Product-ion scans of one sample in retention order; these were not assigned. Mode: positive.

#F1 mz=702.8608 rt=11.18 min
major (>10%)	158.963 226.951 362.929 430.912 434.014 496.993 498.908 566.892 639.773 702.869
minor (<10%)	159.964 197.974 204.914 213.077 233.001 271.083 282.874 294.935 353.087 353.835 359.881 437.220 469.916 569.308 639.502 665.458 668.949 699.396

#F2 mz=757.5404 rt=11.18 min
major (>10%)	188.980 226.948 229.204 236.240 556.774 755.453 757.546
minor (<10%)	108.077 122.098 129.990 158.976 185.042 216.926 227.205 265.962 280.176 325.233 365.197 377.265 389.846 447.905 448.221 539.233 619.176 621.392 753.455 753.507 753.638

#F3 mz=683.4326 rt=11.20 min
major (>10%)	178.062 193.206 208.094 225.098 227.010 236.195 239.162 250.228 267.061 281.126 341.106 343.101 355.144 380.108 386.973 410.989 431.207 440.314 477.133 499.720 597.283 613.500 620.733 646.576 663.638 672.916 679.666 681.589

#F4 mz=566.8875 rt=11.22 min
major (>10%)	107.097 111.150 133.124 159.003 225.027 227.011 227.044 250.317 260.204 266.031 279.136 287.219 288.216 295.017 352.905 363.021 364.024 397.340 431.023 431.066 431.513 433.119 499.039 520.744 522.727 564.744 564.790 565.347

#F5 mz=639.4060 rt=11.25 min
major (>10%)	226.947 265.965 311.301 569.315 639.410
minor (<10%)	56.047 128.947 129.990 175.000 199.093 227.959 228.957 256.962 259.161 283.262 284.269 293.175 304.974 391.199 437.187 457.283 478.541 563.273 575.531 584.388 636.403 636.605 637.253

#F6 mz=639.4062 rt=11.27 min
major (>10%)	569.307 639.404
minor (<10%)	122.100 160.967 183.100 200.956 218.085 226.952 282.308 283.265 301.218 336.931 338.373 362.202 447.181 472.893 500.606 538.807 553.247 553.322 561.310 570.315 588.267 605.886 612.335 621.396 637.418 637.516

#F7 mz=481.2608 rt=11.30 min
major (>10%)	441.295 442.289 481.262
minor (<10%)	127.147 135.116 139.115 184.888 209.032 221.162 241.184 242.286 243.741 256.264 284.292 287.142 305.246 349.190 356.168 373.006 389.211 438.442 438.484 443.340 478.274 479.326 479.384

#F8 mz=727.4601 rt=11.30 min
major (>10%)	226.952 685.436 727.460
minor (<10%)	184.888 197.977 204.963 250.880 257.100 275.152 281.140 311.214 326.883 380.916 430.952 432.213 451.435 479.248 521.320 524.843 583.236 595.251 657.363 658.376 686.448 696.695 725.428 725.481 725.593

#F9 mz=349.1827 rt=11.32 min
major (>10%)	347.251 349.186
minor (<10%)	147.102 187.117 209.052 275.955 331.248 343.682 347.118 347.175

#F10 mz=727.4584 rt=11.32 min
major (>10%)	226.951 685.434 727.460
minor (<10%)	121.063 158.961 171.058 252.879 266.961 284.846 312.261 355.996 362.927 389.847 401.953 442.983 494.274 494.579 523.225 524.836 624.916 641.360 650.420 657.375 663.474 686.454 723.484 724.488 725.589

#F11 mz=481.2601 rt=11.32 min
major (>10%)	441.292 481.260
minor (<10%)	174.012 188.101 201.095 226.210 228.232 254.312 256.293 267.172 273.080 277.896 280.900 282.326 285.320 301.785 331.186 349.190 397.175 411.215 420.358 428.728 438.467 439.463 442.299 474.801 479.370 479.540

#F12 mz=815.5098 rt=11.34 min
major (>10%)	123.048 158.965 226.953 248.022 346.317 566.831 747.502 749.521 753.540 815.514
minor (<10%)	214.112 259.085 294.940 326.071 354.270 362.924 473.851 498.887 523.370 551.499 555.357 589.959 602.292 678.916 746.406 747.558 766.599 777.454

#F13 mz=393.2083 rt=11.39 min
major (>10%)	393.208
minor (<10%)	158.968 167.041 172.116 186.893 189.081 226.947 237.225 256.962 291.267 297.214 301.844 356.245 364.206 390.263 391.171

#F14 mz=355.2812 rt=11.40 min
major (>10%)	355.281
minor (<10%)	187.061 314.018 316.931 353.187 353.229

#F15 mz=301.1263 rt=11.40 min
major (>10%)	185.888 301.126
minor (<10%)	89.057 239.209 299.106 299.170

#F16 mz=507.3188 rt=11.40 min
major (>10%)	113.054 127.036 144.073 184.888 197.969 226.959 227.953 244.119 252.956 256.257 256.301 270.959 297.149 362.923 407.225 427.274 432.444 437.149 437.235 438.241 441.299 447.902 469.346 504.319 504.522 505.354 505.419 505.800

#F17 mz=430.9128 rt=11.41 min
major (>10%)	158.964 226.952 429.279 429.317
minor (<10%)	149.022 162.091 177.111 183.136 221.144 227.954 230.989 294.952 312.299 331.168 369.856 375.199 397.226 403.386 427.286 428.260 428.356 429.171 429.362

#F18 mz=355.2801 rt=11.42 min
major (>10%)	355.282
minor (<10%)	158.956 187.048 218.924 269.192 271.136 283.048 337.014 352.934 353.154 353.225

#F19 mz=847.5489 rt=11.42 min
major (>10%)	226.951 475.338 497.298 523.330 779.561 780.567 781.568 844.549 845.667
minor (<10%)	106.951 135.120 265.963 281.054 294.940 317.073 373.286 379.906 401.944 430.926 439.148 495.575 537.285 644.904 779.489 789.314 801.573 843.517 845.538

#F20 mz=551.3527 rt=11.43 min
major (>10%)	481.262 482.265 551.353
minor (<10%)	98.985 158.961 184.109 186.086 210.118 215.086 282.285 310.353 313.739 415.787 425.239 464.526 469.325 482.765 493.290 496.549 503.291 508.313 521.377 548.292 548.460 548.611 549.285 549.374 549.462

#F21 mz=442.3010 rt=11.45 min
major (>10%)	173.075 226.943 266.187 275.112 298.351 375.199 397.253 399.221 404.380 406.220 419.211 439.217 439.425 439.502 440.253 440.469 440.505 442.302

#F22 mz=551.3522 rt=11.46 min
major (>10%)	481.267 482.258 503.235 551.354
minor (<10%)	90.976 95.084 122.103 186.089 188.098 210.953 226.950 254.291 265.966 291.125 339.144 339.173 423.248 428.216 447.258 465.246 465.522 469.214 480.508 485.297 511.275 534.521 545.728 548.378

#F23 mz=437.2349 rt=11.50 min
major (>10%)	437.236
minor (<10%)	184.888 207.141 217.100 233.075 252.875 253.881 259.118 265.983 271.045 320.859 321.862 322.866 338.383 355.418 362.947 368.982 384.382 397.267 426.280 433.767 434.153 434.282 434.713 435.218 435.295

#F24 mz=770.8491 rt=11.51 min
major (>10%)	133.090 158.965 226.952 320.874 362.925 430.914 467.278 469.923 498.901 634.408 634.878 676.825 702.868 768.306 770.860
minor (<10%)	227.955 256.960 294.942 320.899 496.565 564.921 577.574 578.527 605.911 631.812 766.481 767.530 768.378

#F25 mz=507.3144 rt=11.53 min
major (>10%)	144.076 169.077 226.950 238.198 254.296 256.302 261.136 300.987 327.171 331.171 356.386 373.159 377.238 424.178 437.149 437.236 441.299 442.288 449.791 459.241 460.290 461.217 466.504 474.289 504.300 504.517 505.335 505.507

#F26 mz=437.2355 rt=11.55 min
major (>10%)	437.234
minor (<10%)	133.080 134.096 210.100 216.927 227.195 252.867 253.863 254.142 268.261 271.311 279.160 299.065 320.861 322.863 359.215 371.163 419.389 422.280 434.209 434.286 434.697 435.214 435.296 435.358

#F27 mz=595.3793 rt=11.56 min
major (>10%)	226.948 525.284 553.447 595.377
minor (<10%)	90.979 158.963 232.083 316.182 320.855 344.802 353.273 362.921 446.376 483.560 522.581 524.817 526.282 538.586 547.275 549.270 550.819 554.455 555.458 561.794 564.869 592.483 592.643 593.399

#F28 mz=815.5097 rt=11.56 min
major (>10%)	226.952 345.224 749.512 813.441 815.509
minor (<10%)	142.933 195.111 227.177 244.159 269.956 270.973 362.929 430.908 444.012 472.905 496.298 524.603 549.881 566.876 583.862 597.016 634.892 646.418 669.230 704.493 729.394 812.603 813.619

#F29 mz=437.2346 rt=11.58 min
major (>10%)	437.234
minor (<10%)	129.985 163.933 184.896 214.240 252.888 299.087 322.857 340.357 371.160 394.224 406.212 434.133 434.286 435.225 435.261 435.288

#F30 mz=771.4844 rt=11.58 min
major (>10%)	158.963 226.951 362.927 430.913 498.897 566.886 634.878 771.489
minor (<10%)	132.986 227.069 257.102 258.172 292.011 300.996 323.057 326.001 355.285 391.250 392.105 431.910 469.919 472.910 551.568 568.890 635.854 702.609 702.857 768.478

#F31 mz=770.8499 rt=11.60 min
major (>10%)	158.963 226.951 265.970 291.243 362.920 404.782 430.910 469.922 498.899 519.344 566.889 634.875 635.397 702.862
minor (<10%)	108.079 149.134 198.956 270.982 329.236 355.136 363.928 527.225 538.162 568.904 611.411 752.846 768.599 770.853

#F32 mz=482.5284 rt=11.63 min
major (>10%)	179.184 188.106 254.283 255.285 319.145 441.295 442.298 464.519 480.548 482.527
minor (<10%)	199.062 226.950 227.127 227.205 230.242 240.272 244.268 245.134 253.800 256.302 258.277 268.957 271.162 296.323 345.913 437.241 465.532 480.428

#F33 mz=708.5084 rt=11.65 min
major (>10%)	383.144 439.203 495.266 496.269 551.330 552.331 607.387 663.450 664.455 706.502 708.514
minor (<10%)	58.996 132.988 147.118 158.962 175.108 291.954 301.174 329.251 440.209 441.204 494.658 591.299 607.495 608.404 654.405 705.504 706.805

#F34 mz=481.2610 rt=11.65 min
major (>10%)	226.254 282.312 441.295 481.260
minor (<10%)	144.071 183.093 206.044 226.944 232.124 240.269 254.284 257.188 305.172 309.096 311.347 392.090 413.283 423.747 426.796 433.336 442.301 442.405 443.314 464.510 465.531 478.525 479.254 479.317

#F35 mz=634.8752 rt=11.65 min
major (>10%)	129.987 158.964 226.951 265.960 294.941 333.944 335.977 361.181 362.925 363.925 383.323 430.911 431.908 432.915 477.175 498.898 519.571 537.225 566.883 566.993 569.314 571.314 591.323 592.311 614.505 618.414 628.946 632.580

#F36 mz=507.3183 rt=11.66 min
major (>10%)	171.062 232.133 270.318 305.165 437.235 438.239 504.509 505.270 505.305 505.516 507.325
minor (<10%)	111.042 139.072 155.076 172.071 221.144 226.956 243.122 256.254 258.281 267.969 291.240 293.241 302.927 372.241 416.230 437.167 440.243

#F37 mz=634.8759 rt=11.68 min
major (>10%)	158.962 159.967 166.094 218.913 226.951 287.152 362.927 379.195 430.914 498.894 570.316 628.413
minor (<10%)	294.945 310.347 326.872 335.182 393.201 395.198 412.924 432.925 470.198 488.375 539.405 560.510 568.900 605.373 633.329 634.880

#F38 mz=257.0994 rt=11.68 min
major (>10%)	257.100
minor (<10%)	121.129 213.139 255.198

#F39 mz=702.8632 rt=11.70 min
major (>10%)	158.963 226.951 265.962 327.080 362.924 430.912 495.264 498.899 551.327 566.895 607.388 634.883 639.407 662.263 663.452 664.462 685.424 699.439 700.406 700.577
minor (<10%)	162.139 243.100 262.140 383.136 567.438 635.381 669.494 669.978

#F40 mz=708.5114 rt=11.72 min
major (>10%)	439.202 495.265 496.269 551.327 552.331 607.390 663.453 664.455 708.510
minor (<10%)	226.949 383.142 440.207 441.209 497.271 498.274 553.332 554.334 608.392 609.396 665.459 666.461

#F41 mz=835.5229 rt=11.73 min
major (>10%)	173.077 174.080 226.950
minor (<10%)	97.924 120.992 158.964 170.098 171.104 173.979 176.146 226.982 227.954 228.960 243.955 294.942 362.919 430.909 498.899 530.249 566.889 583.277 634.867 685.424 686.430 702.863 770.831 771.484 832.535

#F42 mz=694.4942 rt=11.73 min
major (>10%)	158.963 292.961 439.202 495.265 496.272 497.270 551.328 663.454 665.455 691.537 691.791 694.492
minor (<10%)	211.134 271.328 352.249 362.929 410.774 423.218 441.199 441.320 556.294 613.518 625.371 651.850 662.339 664.455 691.379 691.459

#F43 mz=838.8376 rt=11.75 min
major (>10%)	173.078 174.081 226.951 566.886 702.858
minor (<10%)	145.104 158.962 174.124 175.124 176.139 178.149 182.084 227.952 228.960 265.959 294.939 295.148 298.973 326.914 362.926 430.909 498.898 567.893 583.252 686.430 703.866 770.857 835.453

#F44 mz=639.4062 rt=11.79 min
major (>10%)	362.941 569.311 570.322 637.406 639.408
minor (<10%)	129.985 158.966 159.044 161.015 184.890 189.084 254.279 259.116 260.123 288.891 294.137 294.240 311.295 323.243 366.987 379.203 384.344 553.304 635.711 636.420 636.481 636.681 637.188

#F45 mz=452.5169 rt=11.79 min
major (>10%)	452.519
minor (<10%)	127.074 140.977 141.129 158.961 184.896 228.274 329.080 365.121 366.114 382.299 384.703 393.203 395.201 450.213 450.458

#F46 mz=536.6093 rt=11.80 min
major (>10%)	226.948 265.958 434.237 536.610
minor (<10%)	122.997 129.983 197.974 256.254 257.268 260.775 265.992 266.967 283.051 284.299 285.296 307.282 327.206 330.841 371.112 401.922 406.172 458.940 469.808 494.524 521.268 533.862 534.345 534.549

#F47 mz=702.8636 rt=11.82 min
major (>10%)	158.963 199.127 226.952 229.072 289.992 298.310 362.930 380.209 395.190 430.915 431.918 432.928 437.247 494.578 495.269 498.903 551.331 566.893 587.269 636.430 637.404 639.421 663.450 664.437 685.643 699.390 699.463 700.643

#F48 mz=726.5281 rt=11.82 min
major (>10%)	685.436 686.438
minor (<10%)	103.053 119.087 129.056 158.964 226.950 252.876 259.120 353.910 397.746 398.242 413.324 652.741 664.481 677.216 681.484 682.476 686.209 686.567 687.445 688.445 695.628 722.471 722.538 724.528 724.574 726.538

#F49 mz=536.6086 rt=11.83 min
major (>10%)	536.614
minor (<10%)	129.985 162.941 179.142 197.981 226.953 256.263 265.964 266.967 269.290 278.244 283.316 285.328 333.177 337.057 357.273 397.365 447.232 452.479 454.216 456.301 462.251 469.919 492.142 492.568 493.013 499.281 534.373

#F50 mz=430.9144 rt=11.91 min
major (>10%)	158.963 226.952 415.261 429.167 429.319
minor (<10%)	90.978 114.021 177.114 184.888 227.956 228.970 243.070 252.873 292.958 294.946 304.964 311.294 312.296 340.354 343.235 371.205 375.204 377.207 428.273 429.253

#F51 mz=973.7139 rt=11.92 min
major (>10%)	226.953 566.895 973.716
minor (<10%)	129.985 158.964 216.929 255.229 265.963 283.277 294.944 304.981 362.927 430.913 498.916 557.893 593.378 605.903 634.890 643.122 702.862 703.855 770.864 834.974 837.489 837.927 838.834 838.852 969.776

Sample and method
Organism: Cyanobacteria
Acquired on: maXis
Preparation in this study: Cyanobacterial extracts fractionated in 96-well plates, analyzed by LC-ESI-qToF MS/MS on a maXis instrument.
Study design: A library of chromatographic fractions from cyanobacteria collections was profiled by LC-MS/MS for molecular networking and natural product discovery. Runs are plate-well fractions plus DMSO and solvent blanks; no treatment comparison is designed.
Method: LC-ESI-qToF MS/MS, maXis
Project: Cyanobacteria
Repository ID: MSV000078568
